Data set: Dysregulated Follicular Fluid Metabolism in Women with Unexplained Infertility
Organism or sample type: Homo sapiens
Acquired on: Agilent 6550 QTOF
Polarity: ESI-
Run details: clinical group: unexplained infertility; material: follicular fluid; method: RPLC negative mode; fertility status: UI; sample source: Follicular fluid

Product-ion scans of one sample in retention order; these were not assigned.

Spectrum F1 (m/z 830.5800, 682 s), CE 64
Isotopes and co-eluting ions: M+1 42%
111.0774 25
124.9967 16
152.9919 98
165.0369 18
168.0398 266
169.0426 51
170.0460 30
205.1936 26
222.9970 40
224.0648 69
241.0105 110
253.2110 24
255.2276 357
256.2307 47
260.2396 40
269.2305 20
278.2106 37
279.2289 999
280.2337 182
281.2430 255
282.2450 73
283.2583 440
284.1382 19
284.2625 119
285.2650 23
297.0225 17
303.2242 34
305.2375 35
306.2263 17
306.2445 23
307.2543 54
309.2782 41
329.2429 17
331.2594 24
461.0463 28
609.0021 17

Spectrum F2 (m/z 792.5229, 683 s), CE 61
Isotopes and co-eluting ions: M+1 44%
122.9814 15
152.9922 32
168.0156 20
168.0392 384
169.0422 11
171.8432 14
224.0649 42
225.0666 22
255.2281 851
256.2323 135
279.2287 953
280.1840 14
280.2323 176
281.2441 999
282.2469 182
283.2559 29
284.2516 13
296.1656 15
303.2253 26
310.2751 10
310.9854 13
332.2639 11
412.0177 11
415.9823 11
480.2993 15

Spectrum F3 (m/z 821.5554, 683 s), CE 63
134.9830 25
152.9896 24
168.0393 388
169.0456 40
178.9439 25
181.1559 13
222.9812 17
224.0666 84
254.9813 14
255.1969 24
255.2241 79
256.0204 16
256.2305 54
279.2288 999
280.1715 14
280.2314 528
281.2447 505
282.2239 39
282.2481 126
283.2595 510
284.2641 155
285.2664 34
305.2461 57
306.9710 22
307.2615 86
308.2587 37
309.2634 27
310.2735 28
380.9666 15
386.9980 19
412.9832 12
434.0134 13
508.2726 12
516.1696 16
528.9359 16
538.9694 12

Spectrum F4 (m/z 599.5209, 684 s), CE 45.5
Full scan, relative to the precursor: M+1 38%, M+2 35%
113.0376 563
124.9784 975
146.9933 558
158.9842 654
220.9785 904
239.9896 814
255.9960 806
280.9536 897
282.9819 492
290.9685 555
297.9941 987
304.9787 616
305.9638 479
306.0084 500
306.9942 682
312.9838 620
326.9787 576
328.9712 873
329.0408 566
330.9720 473
345.9780 471
348.9842 633
364.9782 539
370.9271 552
376.9197 576
376.9559 506
377.9804 552
378.9837 999
386.9997 609
392.8835 492
392.9922 588
396.9785 659
429.9825 598
452.9525 583
454.9843 629
456.9438 721

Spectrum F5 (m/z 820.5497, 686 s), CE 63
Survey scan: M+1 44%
152.9949 24
168.0401 403
169.0429 46
201.0028 12
224.0670 64
225.0712 13
243.1936 12
255.2289 100
266.2446 12
279.2281 999
280.0259 18
280.1820 12
280.2311 225
281.2434 451
282.2483 69
283.2597 419
284.2203 22
284.2612 89
285.2673 16
303.2163 16
305.2418 69
306.2457 40
307.2572 74
308.2620 29
309.2477 14
309.2736 20
311.2864 16
425.9769 11
438.9745 11
449.2991 11
454.9761 10
469.9934 14
488.9600 11
769.6050 13

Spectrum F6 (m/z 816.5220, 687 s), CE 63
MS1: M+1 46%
115.0692 13
119.0785 13
121.0994 13
152.9576 15
168.0397 999
169.0417 15
205.1919 33
224.0654 104
228.8121 26
242.9829 18
255.2278 558
256.1858 18
256.2323 126
259.2451 13
269.2455 54
270.2492 14
277.2133 16
279.2281 945
280.2299 58
281.1693 15
281.2429 318
282.2449 51
283.2593 247
285.2177 16
303.2279 221
304.2317 59
305.2430 450
306.2474 85
307.2593 79
309.2741 28
380.9963 15
434.9784 15
463.4103 14
466.0007 14
577.9668 13
769.6201 33

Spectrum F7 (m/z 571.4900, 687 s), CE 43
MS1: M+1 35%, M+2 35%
130.9832 816
144.8503 588
178.9902 450
191.0136 862
219.0208 486
222.9914 481
248.9728 999
277.2070 586
277.9846 495
284.9951 594
290.9857 423
292.9855 406
300.9660 462
305.0165 786
306.9898 695
308.9926 472
314.9960 622
321.1870 647
328.0057 398
340.9935 423
344.9883 491
361.9689 568
396.9799 380
397.9585 565
398.9807 782
418.9632 839
428.9703 585
432.9330 397
453.9614 395
456.4287 459
475.9981 878
476.4872 446
490.9408 509
511.9846 495
537.3956 511
557.3930 612

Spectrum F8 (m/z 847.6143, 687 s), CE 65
134.9839 13
152.9975 17
168.0392 999
169.0424 95
170.0450 26
224.0666 28
241.0083 15
255.2284 21
256.2349 13
269.2455 15
279.2289 69
280.2306 27
281.2452 53
282.2439 15
283.2584 100
284.2633 27
285.2690 18
303.2232 15
305.2452 112
306.2457 64
307.2575 64
308.2594 17
309.2725 36
310.2730 10
797.6379 16
798.5522 12
798.6487 13

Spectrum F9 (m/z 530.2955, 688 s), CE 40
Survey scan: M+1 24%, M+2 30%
122.9806 14
134.9838 13
139.0154 17
152.9912 56
154.9979 15
164.9878 24
168.0363 30
169.0466 14
190.9845 11
214.9872 11
224.0625 70
232.9816 13
242.0757 17
242.9958 11
254.2072 15
255.0020 16
255.2280 999
256.2309 193
257.2290 11
276.9865 12
288.9881 12
315.0208 13
316.9961 13
319.9549 11
322.9901 10
328.9766 10
344.9922 14
346.9702 30
354.0251 12
368.9648 12
373.0084 11
400.9714 13
432.9623 15
450.9720 11
488.4166 11

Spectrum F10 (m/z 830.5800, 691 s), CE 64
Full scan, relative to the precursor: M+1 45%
152.9920 141
168.0394 610
169.0475 28
180.9787 16
206.0479 23
222.9981 20
224.0372 21
224.0646 117
241.0058 56
243.0795 34
255.2283 111
256.1933 17
256.2323 66
260.2006 23
267.2068 34
279.2280 999
280.1774 26
280.2323 257
281.2442 386
282.2475 121
283.2048 17
283.2599 714
284.2028 16
284.2595 64
285.2610 20
305.2417 36
307.2622 52
308.2743 16
309.2729 63
310.2814 21
352.9759 31
425.9913 17
441.9560 21
450.9243 22
488.9754 16
512.9594 27

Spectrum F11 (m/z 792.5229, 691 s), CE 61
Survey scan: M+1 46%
114.0593 11
124.9732 23
133.1004 11
144.9228 14
150.9686 10
152.9931 16
168.0395 551
169.0446 43
170.0442 12
224.0639 91
237.2166 11
255.2280 711
256.1999 14
256.2314 113
257.2342 44
279.2284 850
280.2290 113
281.2438 999
281.2966 11
282.2021 17
282.2469 160
282.9879 14
283.2576 69
284.2537 14
303.2212 12
305.2037 14
391.9821 14
400.9168 16

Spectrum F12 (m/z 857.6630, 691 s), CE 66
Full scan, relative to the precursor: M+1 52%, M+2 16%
122.9796 21
127.0575 11
152.9922 128
166.9887 19
168.0396 999
169.0423 93
170.0454 17
170.9832 17
222.9981 38
241.0077 206
242.0118 21
255.2288 192
256.2325 35
259.0160 32
266.9813 13
277.2129 13
279.2278 343
280.2295 44
281.2443 144
282.2465 23
283.2587 227
297.0349 25
303.2267 66
304.2330 14
305.2430 79
306.2447 39
307.2595 51
309.2766 26
449.3022 13
694.5074 10
797.6474 11
798.6509 16

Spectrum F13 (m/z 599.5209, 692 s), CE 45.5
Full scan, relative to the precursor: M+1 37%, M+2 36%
101.0536 745
104.9513 937
127.0499 601
146.8643 541
170.9852 879
174.9991 351
202.9761 999
211.1113 492
221.1151 907
231.0023 730
243.0364 654
252.9938 505
264.9848 456
271.9815 434
274.9799 788
290.0012 421
290.9749 788
304.0547 473
310.9851 549
315.0068 519
340.9749 340
342.9735 381
349.9847 412
352.0202 433
366.9877 363
372.9619 351
376.0067 388
376.9805 978
395.9626 392
404.9633 473
416.9416 549
440.0020 706
474.9714 447
476.9615 340
482.9478 394
494.9919 342

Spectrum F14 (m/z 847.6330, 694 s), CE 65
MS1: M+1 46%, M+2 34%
152.9941 10
168.0397 999
168.1144 14
169.0421 44
170.0444 11
279.2297 23
281.2455 22
283.2608 51
284.2626 19
305.2427 27
306.2479 34
307.2598 34
308.2610 13
309.2795 16
337.3041 11
797.6433 17
798.6216 13

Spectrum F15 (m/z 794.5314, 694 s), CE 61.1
168.0023 30
168.0398 581
169.0436 29
185.0021 15
224.0650 64
253.2154 13
255.2283 551
256.1843 11
256.2304 131
257.2284 15
279.2292 197
280.2325 74
281.2439 999
282.2025 26
282.2460 219
283.2615 86
284.2637 14
303.2262 13
305.2439 64
309.2780 11
348.9968 11
354.9676 13
364.9476 18
419.0132 10
452.9947 15
456.9482 11
462.9746 13
476.9616 12
490.9330 12
514.0320 15
523.9771 10
526.9656 11
547.9620 12
744.5944 21

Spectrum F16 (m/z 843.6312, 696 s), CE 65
168.0398 999
169.0431 28
224.0660 20
255.2283 21
279.2274 39
281.2426 19
283.2595 184
284.2614 28
303.2268 65
304.2312 18
305.2437 110
306.2454 13
309.2736 12
795.6246 15
797.6464 13

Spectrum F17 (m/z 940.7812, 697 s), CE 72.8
102.9557 539
108.9874 813
132.0253 562
141.0998 372
152.9908 730
154.0914 387
154.8956 999
197.1104 424
226.9925 382
241.0078 722
255.2045 499
257.9861 515
266.9839 373
268.1909 559
278.9781 414
282.2448 446
283.2559 409
285.9687 385
295.9736 453
303.1942 601
322.9939 499
368.9716 457
433.9779 507
444.9776 414
447.9635 406
461.0011 364
463.9837 423
466.9870 390
469.9626 444
472.9776 408
485.9141 437
524.9578 520
546.9713 453
574.9405 395
618.9677 633
664.9762 388

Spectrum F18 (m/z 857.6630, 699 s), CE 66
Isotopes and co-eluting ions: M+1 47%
122.9848 23
150.9690 12
152.9775 14
152.9938 50
168.0396 999
169.0410 74
170.0416 20
216.9823 12
222.9989 14
241.0053 70
255.2305 43
256.2263 14
259.0170 12
269.2360 11
279.1641 15
279.2295 141
281.2462 40
282.2123 12
282.2503 18
283.2301 10
283.2589 101
284.2671 15
297.0404 13
303.2037 14
303.2270 25
305.2163 14
305.2452 32
306.2485 19
307.2509 22
308.2662 29
309.2742 17
363.3216 11
449.3000 18
624.9604 16
733.9586 13
798.6473 11

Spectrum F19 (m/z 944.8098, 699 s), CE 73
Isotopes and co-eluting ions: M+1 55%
101.0158 514
130.0134 510
130.8806 638
135.9800 599
192.9818 367
242.9781 450
264.9880 999
278.9780 371
281.2391 663
317.9996 417
334.9729 515
338.9570 721
342.9787 574
369.9955 323
389.0423 340
396.0096 554
421.9837 677
430.9641 331
473.9843 651
474.9729 460
479.9969 694
498.9895 405
503.0045 399
504.9735 544
513.0096 378
527.9780 399
538.9533 577
551.9478 369
588.0187 359
603.9771 423
656.9673 443
664.8156 386
668.9383 380
674.9546 367
725.1746 818
759.9590 389

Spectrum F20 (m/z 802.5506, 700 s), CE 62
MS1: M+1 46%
122.9770 29
152.9872 20
160.8367 20
162.9802 35
168.0396 686
169.0425 80
207.0643 28
224.0637 137
237.2088 18
255.1780 50
255.2284 855
256.2325 163
257.2314 20
279.2281 842
280.2303 287
281.1728 37
281.2437 999
282.2468 136
283.2592 29
303.2289 27
304.2318 21
305.2464 31
318.9694 22
352.9826 21
358.9673 19
382.9331 29
407.0073 26
416.7014 23
424.9786 27
442.9671 29
443.9856 27
473.1289 22
600.9858 18
633.1658 25
634.9831 20
743.5893 20

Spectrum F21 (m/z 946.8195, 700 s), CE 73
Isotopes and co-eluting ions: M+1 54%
118.9935 325
166.9721 546
209.0026 437
255.2308 295
276.9869 332
279.2339 306
305.2462 324
306.1972 317
316.9823 313
364.9778 419
372.9822 438
387.7671 999
429.9695 295
438.8589 321
441.9642 341
451.9701 269
459.9005 268
460.9764 397
463.9671 488
474.9569 377
476.9769 309
496.0036 315
497.9866 347
502.9720 302
506.9703 466
509.9707 436
522.9648 444
527.9753 302
541.9622 417
559.4254 347
562.9767 305
578.9968 292
633.0018 267
639.9760 561
648.9760 298
751.9913 297

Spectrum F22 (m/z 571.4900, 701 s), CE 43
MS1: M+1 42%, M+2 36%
110.9782 539
115.8933 643
178.9765 777
186.9955 590
205.0147 746
206.9840 999
231.0446 411
260.9739 718
262.9821 652
267.9864 606
269.6982 606
282.9702 444
284.0034 474
295.2248 453
297.2685 632
300.9849 505
301.9639 774
303.9857 525
312.0359 654
314.9952 426
329.0177 599
339.9904 804
342.9721 896
344.0190 493
348.9904 454
354.9742 454
364.9573 604
384.9866 458
390.9634 543
413.0332 520
424.9786 501
432.9059 567
448.9815 440
454.9796 818
494.9834 463
514.9523 797

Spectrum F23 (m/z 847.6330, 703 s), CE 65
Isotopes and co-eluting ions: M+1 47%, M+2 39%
168.0394 999
169.0435 53
255.2291 19
279.2278 12
280.2270 17
283.2589 21
307.2585 14
308.2615 14
309.2746 17
797.6431 11
798.6492 13

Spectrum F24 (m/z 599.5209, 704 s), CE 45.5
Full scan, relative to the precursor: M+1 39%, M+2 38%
102.9493 497
125.0938 556
140.9953 429
166.9927 429
186.9784 477
198.9822 413
202.9920 443
213.0134 504
227.9715 628
229.0167 451
264.9733 540
266.9827 693
286.9869 766
287.0085 431
305.0147 421
315.9934 999
316.9716 676
317.9870 606
328.9858 827
329.0155 563
330.9892 446
337.9558 530
352.9958 524
360.1421 457
362.9721 458
373.9720 445
376.9751 551
378.9707 431
388.9799 445
402.9617 455
418.9703 421
444.9633 603
450.9762 440
480.9193 723
493.9774 422
524.8600 620

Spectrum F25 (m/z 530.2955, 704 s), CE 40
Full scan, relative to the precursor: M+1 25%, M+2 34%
100.9993 12
130.9909 17
152.9905 35
168.0400 36
169.0059 16
194.0563 18
212.9986 12
224.0636 152
242.0547 15
242.0743 19
248.9758 13
254.9821 16
255.1834 28
255.2279 999
256.2307 141
256.2664 13
275.9792 15
315.0071 13
318.9753 16
322.9857 22
323.9950 14
337.9753 17
340.9817 20
342.9767 14
343.9933 15
344.9870 12
359.0070 12
362.9831 16
371.9565 24
402.9559 13
413.0049 14
430.9290 13
442.9894 14
452.9603 18
470.4068 13
490.9793 14

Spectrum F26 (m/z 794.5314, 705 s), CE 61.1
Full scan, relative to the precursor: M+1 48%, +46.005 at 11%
141.0496 17
152.9926 18
165.9953 14
168.0394 999
169.0417 39
170.0399 24
171.0034 17
205.0047 14
224.0620 24
233.9650 14
246.9932 15
250.9598 14
253.2153 17
255.2282 382
256.2323 144
260.9593 17
279.2287 260
280.2318 51
281.1978 24
281.2436 776
282.2464 101
283.2556 83
305.2094 16
305.2433 38
328.3090 14
330.9194 14
352.9770 18
354.9806 13
364.9711 16
366.3224 16
447.2849 16
492.9105 18
512.9633 31
514.9934 14
534.9273 13
744.5925 16

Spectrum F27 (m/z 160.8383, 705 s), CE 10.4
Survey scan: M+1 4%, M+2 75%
105.0362 70
116.9220 326
118.0267 630
118.8951 76
119.0049 43
119.0467 263
121.0037 161
140.9916 98
142.9785 51
143.8627 194
160.8371 999

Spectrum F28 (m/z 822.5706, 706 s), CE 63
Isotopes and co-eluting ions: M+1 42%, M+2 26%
134.8980 15
168.0391 999
169.0174 22
169.0406 106
170.0418 29
199.0162 14
214.9844 37
224.9929 16
242.9787 24
249.0110 16
255.2294 111
258.9794 19
279.2276 295
280.2296 82
281.2425 360
282.2466 155
283.2595 406
284.2615 107
292.9691 28
293.0332 19
301.2075 19
302.1962 15
303.2313 25
309.2273 14
309.2744 72
324.9732 22
328.9905 16
342.9864 30
368.9933 19
388.9730 20
424.2971 18
430.9693 20
441.9782 15
471.1039 21
592.9532 26
772.6315 15

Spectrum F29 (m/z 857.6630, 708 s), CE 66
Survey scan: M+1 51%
122.9815 15
168.0400 999
169.0398 82
205.0000 11
205.0158 11
222.9972 17
255.2273 22
279.2278 39
281.2444 19
283.2577 17
307.2536 17
449.3120 14
797.6408 12
798.6373 15

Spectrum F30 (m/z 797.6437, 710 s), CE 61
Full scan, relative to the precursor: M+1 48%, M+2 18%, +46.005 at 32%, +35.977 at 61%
131.0123 13
168.0392 999
169.0442 48
198.9782 15
213.0490 16
242.9809 22
255.2266 68
256.2331 15
266.9825 29
281.2424 38
282.2484 53
283.2626 32
284.2658 16
303.2769 14
305.2445 17
308.9510 16
340.9609 18
352.9814 16
353.0089 15
383.0653 14
402.9156 17
408.9390 15
414.0670 14
414.9913 13
425.9703 14
439.9600 23
451.9823 18
468.9054 28
478.9870 14
493.9688 15
509.9304 15
525.9531 13
529.0048 19
551.9642 15
767.5410 24
769.5279 13

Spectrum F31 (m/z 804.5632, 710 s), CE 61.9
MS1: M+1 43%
168.0393 613
169.0437 57
178.9880 44
179.9935 55
206.9689 62
214.9899 48
224.0674 67
253.2119 48
255.2282 611
256.2330 253
257.1873 45
258.9531 50
273.0257 39
279.2281 211
280.2329 116
281.2034 106
281.2416 999
282.2087 56
282.2312 96
282.2486 231
283.2566 106
356.9590 44
359.9896 65
374.9754 39
385.0072 41
386.9782 44
406.9713 48
418.9633 39
426.9913 37
430.9375 57
431.9916 39
477.0017 46
478.9960 45
496.9936 37
520.9653 41
596.9575 38

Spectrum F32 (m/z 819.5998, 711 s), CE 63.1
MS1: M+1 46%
168.0393 999
169.0423 46
224.0619 18
255.2281 47
256.2288 26
279.2282 366
280.2316 85
281.2426 149
282.2453 27
283.2597 186
284.2618 39
305.2439 19
306.2474 22
307.2562 28
309.2748 19
771.6295 25
772.6302 12

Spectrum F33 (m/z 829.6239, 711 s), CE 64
152.9932 11
168.0389 999
169.0432 42
224.0633 19
253.2098 11
255.2290 45
256.2317 28
279.2286 296
280.2331 60
281.2415 110
282.2453 25
283.2587 168
284.2618 31
303.2077 12
303.2294 19
306.2460 15
307.2617 28
308.2651 13
309.2743 37
402.9834 15
408.9811 11
443.0193 12
520.9820 14
588.9273 11
771.6001 11
771.6312 14

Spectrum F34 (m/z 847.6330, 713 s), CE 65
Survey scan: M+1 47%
168.0399 999
169.0440 62
170.0435 19
281.2397 14
283.2620 17
797.6266 17
798.6434 20

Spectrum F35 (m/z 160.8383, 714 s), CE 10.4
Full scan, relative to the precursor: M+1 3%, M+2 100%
100.9206 33
116.9274 94
118.9781 168
119.0098 240
120.9883 86
123.0029 106
143.0035 83
160.8379 999

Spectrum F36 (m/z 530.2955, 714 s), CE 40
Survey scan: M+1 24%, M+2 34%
125.8703 19
146.9673 14
146.9846 13
152.9926 35
155.9422 12
168.0394 80
169.0425 22
205.0191 12
214.9902 14
224.0632 62
250.9880 16
255.2281 999
256.2326 187
257.2375 39
264.9730 12
288.9627 14
289.0050 11
289.9872 12
297.0063 15
299.9771 13
302.9328 20
302.9819 19
308.9862 23
322.9891 18
327.9680 11
328.9949 23
338.9866 12
340.9657 17
346.9843 10
352.9630 13
369.0119 17
376.9838 16
390.9671 11
395.9746 13
404.9752 14
481.2996 22

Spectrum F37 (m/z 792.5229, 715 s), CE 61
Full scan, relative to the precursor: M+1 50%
134.9830 16
140.0584 15
168.0394 563
169.0089 20
169.0431 24
192.9830 22
194.9847 15
202.9905 15
224.0329 16
224.0636 70
248.9848 15
255.2281 641
256.2316 101
266.9818 36
279.2284 999
280.2321 179
281.1986 35
281.2433 716
282.2489 107
301.0026 15
306.9882 15
326.0061 24
342.9936 24
356.9327 25
394.9845 18
403.9680 16
430.9654 19
433.0042 20
444.9763 20
457.9891 19
464.9547 18
488.9447 19
551.0073 16
554.9708 15
573.9814 18
744.6103 19

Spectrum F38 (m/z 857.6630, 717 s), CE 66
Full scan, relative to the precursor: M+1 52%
122.9806 11
168.0396 999
169.0424 52
241.0100 30
252.9830 11
255.2274 17
279.2273 66
281.2419 11
283.2598 43
289.8892 20
305.2334 11
358.9697 11
401.9628 10
412.9901 12
473.9854 10
542.0209 13
550.9671 11
797.6473 22
800.6589 10

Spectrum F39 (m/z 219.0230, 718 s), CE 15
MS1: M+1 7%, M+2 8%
104.9940 94
108.9881 132
116.9937 116
120.9806 102
128.9880 86
129.9942 141
130.9877 110
139.0420 126
139.8647 184
139.9780 139
141.8381 293
141.8643 425
142.8707 125
148.8845 142
148.9009 107
150.0996 99
150.8832 107
154.9883 903
160.8367 133
161.0051 314
170.9884 228
171.0085 84
172.9844 140
174.0264 88
177.8421 276
178.9836 214
184.8779 214
185.8726 306
190.9799 169
191.0085 115
192.9800 131
194.9750 125
198.9691 158
204.0499 83
204.2128 83
219.0212 999

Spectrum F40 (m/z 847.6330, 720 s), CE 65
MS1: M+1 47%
168.0397 999
169.0435 47
170.0412 16
305.2356 13
308.2644 19
797.6406 17
799.6639 12
